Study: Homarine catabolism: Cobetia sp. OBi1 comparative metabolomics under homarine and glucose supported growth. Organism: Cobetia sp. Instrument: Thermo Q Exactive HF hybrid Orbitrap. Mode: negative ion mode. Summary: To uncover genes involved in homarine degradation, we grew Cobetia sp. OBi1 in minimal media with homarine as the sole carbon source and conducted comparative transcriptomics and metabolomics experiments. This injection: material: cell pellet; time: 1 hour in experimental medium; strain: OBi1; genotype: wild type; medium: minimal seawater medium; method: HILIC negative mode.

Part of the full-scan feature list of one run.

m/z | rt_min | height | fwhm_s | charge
107.043 | 9.78 | 1.3e5 | 9 | -
121.051 | 9.78 | 1.1e5 | 14 | -
116.024 | 9.78 | 5.4e4 | 14 | -
160.841 | 9.79 | 4.5e4 | 11 | -
254.939 | 9.79 | 3.9e4 | 8 | -
130.888 | 9.81 | 9.6e4 | 13 | -
128.891 | 9.81 | 8.5e4 | 14 | -
96.987 | 9.81 | 7.8e4 | 26 | -
138.859 | 9.81 | 5.6e4 | 52 | -
329.923 | 9.83 | 1.1e5 | 12 | -
169.098 | 9.83 | 4.8e4 | 53 | -
162.838 | 9.83 | 4.0e4 | 23 | -
312.909 | 9.84 | 2.6e5 | 14 | 1
114.935 | 9.84 | 2.3e5 | 11 | -
96.921 | 9.84 | 1.5e5 | 6 | -
276.932 | 9.84 | 1.0e5 | 11 | -
113.060 | 9.84 | 6.7e4 | 13 | -
349.017 | 9.84 | 4.7e4 | 5 | -
311.169 | 9.84 | 3.9e4 | 31 | -
171.005 | 9.84 | 3.1e4 | 13 | -
128.998 | 9.86 | 2.0e5 | 22 | -
258.921 | 9.86 | 1.7e5 | 12 | -
130.995 | 9.86 | 1.4e5 | 22 | -
131.035 | 9.86 | 1.3e5 | 13 | -
311.913 | 9.86 | 6.7e4 | 12 | -
164.839 | 9.86 | 5.0e4 | 13 | -
162.842 | 9.86 | 5.0e4 | 9 | -
257.925 | 9.86 | 3.9e4 | 10 | -
115.014 | 9.86 | 3.6e4 | 53 | -
342.077 | 9.86 | 3.5e4 | 10 | -
319.007 | 9.86 | 3.3e4 | 6 | -
223.029 | 9.87 | 1.7e5 | 8 | -
173.081 | 9.87 | 9.7e4 | 11 | -
172.061 | 9.87 | 7.4e4 | 10 | -
336.899 | 9.87 | 6.9e4 | 13 | -
165.040 | 9.87 | 6.3e4 | 10 | -
157.008 | 9.87 | 5.4e4 | 16 | -
390.886 | 9.87 | 4.5e4 | 6 | -
146.071 | 9.87 | 3.9e4 | 12 | -
279.035 | 9.87 | 3.3e4 | 5 | -
120.019 | 9.87 | 3.2e4 | 20 | -
225.026 | 9.89 | 1.9e5 | 8 | -
115.039 | 9.89 | 1.4e5 | 19 | -
303.002 | 9.89 | 7.9e4 | 9 | -
227.023 | 9.89 | 7.2e4 | 7 | -
131.956 | 9.89 | 6.3e4 | 6 | -
242.104 | 9.89 | 6.1e4 | 10 | -
185.010 | 9.89 | 5.0e4 | 41 | -
227.073 | 9.89 | 4.7e4 | 13 | -
197.808 | 9.89 | 3.5e4 | 15 | -
112.039 | 9.89 | 3.1e4 | 12 | -
170.027 | 9.89 | 3.0e4 | 6 | -
202.072 | 9.91 | 1.6e5 | 6 | -
61.998 | 9.91 | 7.9e4 | 21 | -
377.086 | 9.91 | 5.5e4 | 11 | -
150.886 | 9.91 | 5.4e4 | 9 | -
328.169 | 9.91 | 4.6e4 | 9 | -
152.995 | 9.91 | 3.8e4 | 12 | -
273.102 | 9.91 | 3.3e4 | 8 | -
164.035 | 9.91 | 3.2e4 | 16 | -
173.828 | 9.92 | 1.2e5 | 7 | -
305.045 | 9.92 | 6.8e4 | 7 | -
61.036 | 9.92 | 5.6e4 | 13 | -
96.952 | 9.92 | 5.1e4 | 8 | -
170.833 | 9.92 | 4.9e4 | 11 | -
84.019 | 9.92 | 4.2e4 | 32 | -
195.811 | 9.92 | 3.8e4 | 9 | -
76.958 | 9.92 | 3.3e4 | 19 | -
211.931 | 9.94 | 1.6e5 | 15 | 1
93.020 | 9.94 | 1.3e5 | 7 | -
212.928 | 9.94 | 1.1e5 | 17 | -
74.961 | 9.94 | 8.4e4 | 15 | -
273.110 | 9.94 | 8.0e4 | 6 | -
68.024 | 9.94 | 5.7e4 | 28 | -
212.017 | 9.94 | 5.1e4 | 43 | -
201.077 | 9.94 | 5.0e4 | 6 | -
168.836 | 9.94 | 4.3e4 | 10 | -
473.284 | 9.94 | 3.7e4 | 5 | -
118.951 | 9.94 | 3.3e4 | 25 | -
138.030 | 9.94 | 3.2e4 | 27 | -
156.996 | 9.94 | 3.2e4 | 17 | -
87.008 | 9.96 | 1.8e5 | 70 | -
287.912 | 9.96 | 1.0e5 | 26 | -
289.909 | 9.96 | 5.9e4 | 13 | -
268.902 | 9.96 | 5.5e4 | 27 | -
110.024 | 9.96 | 3.2e4 | 13 | -
419.009 | 9.96 | 3.1e4 | 5 | -
125.899 | 9.97 | 2.5e5 | 54 | -
87.044 | 9.97 | 2.1e5 | 237 | -
115.075 | 9.97 | 1.6e5 | 18 | -
346.872 | 9.97 | 1.2e5 | 37 | -
82.960 | 9.97 | 6.8e4 | 36 | -
212.132 | 9.97 | 5.3e4 | 27 | -
93.019 | 9.99 | 7.5e4 | 8 | -
185.991 | 9.99 | 4.2e4 | 16 | -
96.019 | 10.01 | 3.1e4 | 15 | -
114.935 | 10.02 | 2.2e5 | 9 | -
348.870 | 10.02 | 1.0e5 | 37 | -
176.009 | 10.02 | 3.6e4 | 11 | -
134.046 | 10.02 | 3.5e4 | 41 | -
119.024 | 10.02 | 3.0e4 | 34 | -
74.024 | 10.04 | 1.1e5 | 23 | -
364.890 | 10.04 | 1.0e5 | 21 | 1
61.017 | 10.04 | 7.3e4 | 23 | -
96.008 | 10.04 | 6.2e4 | 26 | -
139.937 | 10.04 | 5.5e4 | 53 | -
94.029 | 10.04 | 3.8e4 | 41 | -
134.071 | 10.04 | 3.8e4 | 26 | -
93.000 | 10.04 | 3.7e4 | 6 | -
212.835 | 10.04 | 3.7e4 | 9 | -
283.629 | 10.04 | 3.7e4 | 37 | -
95.984 | 10.04 | 3.5e4 | 12 | -
120.030 | 10.04 | 3.2e4 | 25 | -
235.953 | 10.05 | 1.9e5 | 31 | -
292.017 | 10.05 | 1.5e5 | 12 | -
298.115 | 10.05 | 5.9e4 | 9 | -
127.025 | 10.05 | 4.8e4 | 17 | -
293.176 | 10.05 | 4.6e4 | 30 | -
227.070 | 10.05 | 3.4e4 | 10 | -
79.956 | 10.05 | 3.3e4 | 19 | -
234.921 | 10.07 | 5.8e4 | 30 | -
283.638 | 10.07 | 5.5e4 | 44 | -
195.906 | 10.07 | 4.2e4 | 25 | -
95.975 | 10.09 | 1.8e5 | 12 | -
211.277 | 10.09 | 4.3e4 | 42 | -
61.001 | 10.10 | 2.0e5 | 4 | -
128.009 | 10.10 | 5.1e4 | 22 | -
94.963 | 10.10 | 4.4e4 | 14 | -
166.957 | 10.10 | 3.7e4 | 22 | -
404.058 | 10.10 | 3.2e4 | 16 | -
184.062 | 10.10 | 3.0e4 | 25 | -
136.948 | 10.10 | 2.9e4 | 45 | -
177.078 | 10.12 | 4.6e4 | 15 | -
379.975 | 10.12 | 3.6e4 | 15 | -
337.072 | 10.12 | 3.5e4 | 8 | -
149.046 | 10.12 | 3.5e4 | 20 | -
95.975 | 10.14 | 2.2e5 | 23 | -
808.119 | 10.14 | 3.4e4 | 9 | -
214.082 | 10.15 | 1.5e5 | 10 | -
129.018 | 10.15 | 1.1e5 | 16 | -
131.036 | 10.15 | 7.9e4 | 9 | -
194.906 | 10.17 | 2.0e5 | 36 | -
74.993 | 10.17 | 5.6e4 | 36 | -
207.051 | 10.17 | 5.0e4 | 12 | -
188.939 | 10.17 | 3.2e4 | 17 | -
404.559 | 10.19 | 2.5e5 | 19 | 2
810.125 | 10.19 | 8.6e4 | 20 | -
156.943 | 10.19 | 6.6e4 | 29 | -
272.884 | 10.19 | 3.8e4 | 31 | -
219.045 | 10.19 | 3.5e4 | 13 | -
127.050 | 10.19 | 3.3e4 | 21 | -
227.057 | 10.19 | 3.0e4 | 15 | -
181.071 | 10.21 | 2.9e5 | 11 | 1
90.970 | 10.21 | 6.9e4 | 33 | -
94.996 | 10.21 | 4.3e4 | 30 | -
139.975 | 10.21 | 3.0e4 | 16 | -
403.556 | 10.22 | 1.0e5 | 15 | -
217.048 | 10.22 | 8.3e4 | 14 | -
162.959 | 10.22 | 5.0e4 | 21 | -
312.899 | 10.22 | 3.7e4 | 17 | -
249.369 | 10.22 | 3.7e4 | 22 | -
310.902 | 10.24 | 2.7e5 | 27 | -
254.698 | 10.24 | 1.5e5 | 21 | 3
292.892 | 10.24 | 1.4e5 | 28 | -
189.077 | 10.24 | 5.7e4 | 32 | -
61.036 | 10.24 | 5.2e4 | 8 | -
168.050 | 10.24 | 3.7e4 | 38 | -
293.891 | 10.24 | 3.3e4 | 15 | -
194.940 | 10.26 | 2.4e5 | 29 | -
204.051 | 10.26 | 1.1e5 | 9 | -
370.869 | 10.26 | 4.2e4 | 29 | -
91.039 | 10.26 | 3.4e4 | 40 | -
195.939 | 10.26 | 3.4e4 | 20 | -
84.027 | 10.26 | 3.3e4 | 30 | -
122.967 | 10.26 | 3.2e4 | 25 | -
112.039 | 10.26 | 3.1e4 | 19 | -
258.921 | 10.26 | 2.9e4 | 11 | -
172.025 | 10.27 | 7.8e4 | 8 | -
140.082 | 10.27 | 7.5e4 | 24 | -
117.928 | 10.27 | 5.3e4 | 23 | -
227.202 | 10.27 | 2.9e4 | 28 | -
174.954 | 10.29 | 2.7e5 | 28 | -
277.087 | 10.29 | 2.5e5 | 11 | 1
233.924 | 10.29 | 8.3e4 | 33 | -
313.931 | 10.29 | 8.0e4 | 30 | -
134.972 | 10.29 | 4.0e4 | 29 | -
170.996 | 10.29 | 3.0e4 | 34 | -
155.946 | 10.31 | 1.3e5 | 27 | -
165.040 | 10.31 | 1.1e5 | 14 | -
174.961 | 10.31 | 8.3e4 | 26 | -
144.975 | 10.31 | 7.2e4 | 34 | -
234.932 | 10.31 | 6.2e4 | 24 | -
311.902 | 10.31 | 5.7e4 | 22 | -
167.057 | 10.31 | 4.7e4 | 37 | -
332.884 | 10.31 | 4.1e4 | 28 | -
176.929 | 10.31 | 3.9e4 | 29 | -
144.066 | 10.31 | 3.7e4 | 11 | -
239.140 | 10.33 | 4.1e4 | 34 | -
184.937 | 10.33 | 3.2e4 | 29 | -
414.876 | 10.33 | 3.1e4 | 12 | -
171.139 | 10.34 | 4.4e4 | 40 | -
84.990 | 10.36 | 3.2e4 | 9 | -
248.080 | 10.36 | 3.1e4 | 9 | -
101.034 | 10.36 | 3.1e4 | 25 | -
298.990 | 10.40 | 9.8e4 | 12 | -
118.980 | 10.40 | 8.6e4 | 11 | -
366.165 | 10.40 | 5.6e4 | 10 | -
341.109 | 10.40 | 4.3e4 | 31 | -
354.866 | 10.40 | 3.5e4 | 12 | -
300.905 | 10.40 | 3.3e4 | 22 | -
61.001 | 10.41 | 1.3e5 | 14 | -
321.050 | 10.41 | 9.9e4 | 12 | -
239.023 | 10.41 | 6.7e4 | 8 | -
148.990 | 10.41 | 5.8e4 | 10 | -
129.030 | 10.41 | 4.8e4 | 43 | -
300.980 | 10.41 | 4.6e4 | 38 | -
259.094 | 10.41 | 4.2e4 | 8 | -
146.072 | 10.41 | 3.9e4 | 27 | -
221.012 | 10.41 | 3.8e4 | 13 | -
141.016 | 10.45 | 7.7e4 | 9 | -
361.007 | 10.45 | 5.8e4 | 10 | -
317.001 | 10.45 | 5.4e4 | 10 | -
152.035 | 10.45 | 3.3e4 | 41 | -
111.008 | 10.45 | 2.9e4 | 10 | -
72.016 | 10.47 | 4.6e4 | 7 | -
102.027 | 10.47 | 3.4e4 | 13 | -
93.045 | 10.47 | 3.2e4 | 5 | -
164.035 | 10.47 | 2.9e4 | 14 | -
153.016 | 10.49 | 6.3e4 | 12 | -
446.994 | 10.49 | 5.4e4 | 4 | -
214.833 | 10.49 | 3.1e4 | 36 | -
107.933 | 10.49 | 3.0e4 | 11 | -
369.016 | 10.50 | 1.4e5 | 5 | -
441.038 | 10.50 | 1.4e5 | 4 | -
377.002 | 10.50 | 9.6e4 | 5 | -
162.048 | 10.50 | 3.1e4 | 7 | -
383.100 | 10.52 | 1.5e5 | 8 | -
125.023 | 10.52 | 6.3e4 | 14 | -
172.062 | 10.52 | 4.3e4 | 10 | -
198.078 | 10.52 | 4.3e4 | 11 | -
129.018 | 10.54 | 1.5e5 | 15 | -
94.962 | 10.54 | 5.1e4 | 35 | -
187.061 | 10.54 | 4.0e4 | 42 | -
115.075 | 10.55 | 1.8e5 | 221 | -
85.028 | 10.55 | 1.7e5 | 41 | -
80.011 | 10.55 | 9.7e4 | 41 | -
217.033 | 10.55 | 8.7e4 | 7 | -
505.142 | 10.55 | 7.1e4 | 4 | -
299.025 | 10.55 | 5.6e4 | 7 | -
158.016 | 10.55 | 5.3e4 | 14 | -
313.883 | 10.55 | 5.0e4 | 6 | -
485.112 | 10.57 | 9.2e4 | 13 | -
78.966 | 10.57 | 7.9e4 | 25 | -
180.059 | 10.57 | 7.3e4 | 13 | -
129.055 | 10.57 | 5.5e4 | 15 | -
159.029 | 10.57 | 5.1e4 | 10 | -
470.120 | 10.59 | 1.4e5 | 18 | -
267.152 | 10.59 | 1.2e5 | 3 | -
61.027 | 10.59 | 9.1e4 | 18 | -
195.101 | 10.59 | 7.3e4 | 8 | -
94.996 | 10.59 | 5.6e4 | 14 | -
206.163 | 10.59 | 4.7e4 | 10 | -
478.160 | 10.59 | 3.9e4 | 5 | -
61.017 | 10.60 | 1.1e5 | 8 | -
61.006 | 10.60 | 6.4e4 | 9 | -
199.170 | 10.60 | 6.0e4 | 13 | -
136.051 | 10.62 | 1.3e5 | 5 | -
145.051 | 10.63 | 2.4e5 | 9 | -
148.051 | 10.63 | 2.0e5 | 14 | -
133.051 | 10.63 | 1.6e5 | 12 | -
110.035 | 10.63 | 1.4e5 | 12 | -
121.051 | 10.63 | 9.1e4 | 10 | -
337.906 | 10.65 | 2.8e5 | 117 | -
99.019 | 10.65 | 2.7e5 | 7 | -
249.061 | 10.65 | 2.1e5 | 9 | -
268.207 | 10.65 | 2.0e5 | 8 | -
265.945 | 10.65 | 1.9e5 | 12 | -
558.137 | 10.65 | 1.5e5 | 12 | -
305.029 | 10.65 | 1.1e5 | 7 | -
96.056 | 10.65 | 6.9e4 | 11 | -
114.935 | 10.66 | 2.8e5 | 43 | -
61.115 | 10.66 | 2.4e5 | 21 | -
129.066 | 10.66 | 1.3e5 | 9 | -
223.732 | 10.66 | 1.2e5 | 15 | -
127.896 | 10.66 | 9.3e4 | 73 | -
267.152 | 10.68 | 2.1e5 | 8 | -
143.107 | 10.68 | 9.2e4 | 60 | -
140.993 | 10.68 | 5.2e4 | 10 | -
119.034 | 10.70 | 2.3e5 | 30 | -
223.739 | 10.70 | 1.9e5 | 13 | -
509.092 | 10.70 | 1.9e5 | 9 | -
61.036 | 10.70 | 1.2e5 | 15 | -
173.045 | 10.70 | 1.2e5 | 14 | -
613.129 | 10.70 | 7.8e4 | 5 | -
129.091 | 10.70 | 7.4e4 | 32 | -
469.118 | 10.70 | 4.9e4 | 11 | -
227.079 | 10.71 | 1.3e5 | 16 | -
159.077 | 10.71 | 9.8e4 | 14 | -
200.997 | 10.71 | 9.4e4 | 40 | -
94.996 | 10.71 | 4.5e4 | 11 | -
288.121 | 10.73 | 2.7e5 | 9 | -
72.992 | 10.73 | 1.6e5 | 41 | -
113.035 | 10.73 | 1.5e5 | 32 | -
146.024 | 10.73 | 1.5e5 | 8 | -
228.070 | 10.73 | 9.6e4 | 40 | -
366.998 | 10.73 | 9.6e4 | 19 | -
142.050 | 10.73 | 8.7e4 | 62 | -
105.045 | 10.74 | 2.2e5 | 6 | -
120.056 | 10.74 | 2.0e5 | 8 | -
141.001 | 10.74 | 2.0e5 | 21 | -
105.018 | 10.74 | 2.0e5 | 29 | -
118.040 | 10.74 | 1.7e5 | 5 | -
130.040 | 10.74 | 1.6e5 | 13 | -
107.024 | 10.74 | 1.5e5 | 6 | -
186.078 | 10.74 | 1.3e5 | 11 | -
171.067 | 10.74 | 1.3e5 | 7 | -
150.066 | 10.74 | 1.2e5 | 12 | -
159.067 | 10.74 | 1.2e5 | 5 | -
93.020 | 10.74 | 1.1e5 | 7 | -
243.027 | 10.74 | 1.1e5 | 16 | -
67.029 | 10.74 | 1.1e5 | 17 | -
138.066 | 10.74 | 9.0e4 | 8 | -
172.007 | 10.74 | 5.7e4 | 35 | -
227.078 | 10.74 | 5.7e4 | 39 | -
82.040 | 10.76 | 2.3e5 | 18 | -
136.051 | 10.76 | 1.7e5 | 10 | -
122.035 | 10.76 | 1.5e5 | 5 | -
330.068 | 10.76 | 1.2e5 | 7 | -
157.051 | 10.76 | 1.2e5 | 5 | -
132.867 | 10.76 | 1.0e5 | 31 | -
162.067 | 10.76 | 8.9e4 | 6 | -
148.112 | 10.76 | 8.9e4 | 10 | -
112.014 | 10.76 | 8.2e4 | 13 | -
101.071 | 10.77 | 9.6e4 | 10 | -
90.027 | 10.77 | 5.0e4 | 18 | -
167.043 | 10.79 | 2.2e5 | 14 | -
146.058 | 10.79 | 1.3e5 | 12 | -
461.115 | 10.79 | 9.3e4 | 5 | -
211.277 | 10.79 | 4.7e4 | 31 | -
100.003 | 10.80 | 8.3e4 | 91 | -
382.104 | 10.80 | 7.9e4 | 8 | -
61.027 | 10.80 | 7.0e4 | 15 | -
293.176 | 10.80 | 5.4e4 | 14 | -
123.008 | 10.80 | 4.3e4 | 27 | -
455.122 | 10.82 | 7.3e4 | 5 | -
158.016 | 10.82 | 5.9e4 | 31 | -
159.011 | 10.82 | 5.7e4 | 16 | -
194.038 | 10.82 | 3.9e4 | 6 | -
383.100 | 10.83 | 2.3e5 | 11 | -
435.124 | 10.83 | 1.7e5 | 7 | -
525.113 | 10.83 | 8.0e4 | 8 | -
107.933 | 10.83 | 3.3e4 | 8 | -
61.027 | 10.85 | 7.1e4 | 10 | -
114.935 | 10.86 | 2.3e5 | 9 | -
313.114 | 10.86 | 1.3e5 | 6 | -
103.003 | 10.86 | 7.8e4 | 10 | -
519.015 | 10.86 | 4.6e4 | 8 | -
61.010 | 10.86 | 4.6e4 | 7 | -
218.067 | 10.86 | 4.1e4 | 14 | -
227.065 | 10.86 | 3.6e4 | 5 | -
103.998 | 10.88 | 9.6e4 | 14 | -
298.115 | 10.88 | 9.2e4 | 10 | -
109.941 | 10.88 | 3.0e4 | 6 | -
214.081 | 10.89 | 1.9e5 | 10 | -
125.899 | 10.89 | 1.7e5 | 10 | -
213.017 | 10.89 | 1.6e5 | 16 | -
210.932 | 10.89 | 8.3e4 | 21 | -
377.002 | 10.89 | 7.7e4 | 9 | -
397.004 | 10.89 | 7.3e4 | 4 | -
78.918 | 10.89 | 6.7e4 | 38 | -
177.078 | 10.89 | 4.3e4 | 6 | -
212.835 | 10.89 | 3.2e4 | 5 | -
154.061 | 10.91 | 1.5e5 | 22 | -
99.044 | 10.91 | 4.8e4 | 28 | -
180.059 | 10.92 | 1.1e5 | 24 | -
141.016 | 10.92 | 1.1e5 | 12 | -
153.016 | 10.92 | 8.4e4 | 17 | -
359.108 | 10.92 | 3.9e4 | 14 | -
194.939 | 10.92 | 3.8e4 | 11 | -
123.019 | 10.92 | 3.6e4 | 8 | -
293.010 | 10.92 | 3.4e4 | 8 | -
208.934 | 10.94 | 1.8e5 | 20 | -
95.013 | 10.94 | 1.3e5 | 16 | -
125.023 | 10.94 | 1.1e5 | 17 | -
118.980 | 10.94 | 8.8e4 | 16 | -
149.045 | 10.94 | 6.7e4 | 35 | -
148.990 | 10.94 | 5.9e4 | 16 | -
117.091 | 10.94 | 5.3e4 | 26 | -
221.012 | 10.94 | 5.0e4 | 11 | -
84.027 | 10.94 | 3.1e4 | 6 | -
131.034 | 10.96 | 2.4e5 | 16 | -
91.029 | 10.96 | 2.4e5 | 5 | -
361.008 | 10.96 | 1.1e5 | 16 | -
172.062 | 10.96 | 4.4e4 | 14 | -
205.035 | 10.96 | 4.0e4 | 13 | -
251.065 | 10.96 | 3.8e4 | 8 | -
225.061 | 10.97 | 2.3e5 | 29 | -
367.105 | 10.97 | 1.6e5 | 14 | -
175.061 | 10.97 | 9.1e4 | 23 | -
298.990 | 10.97 | 6.4e4 | 16 | -
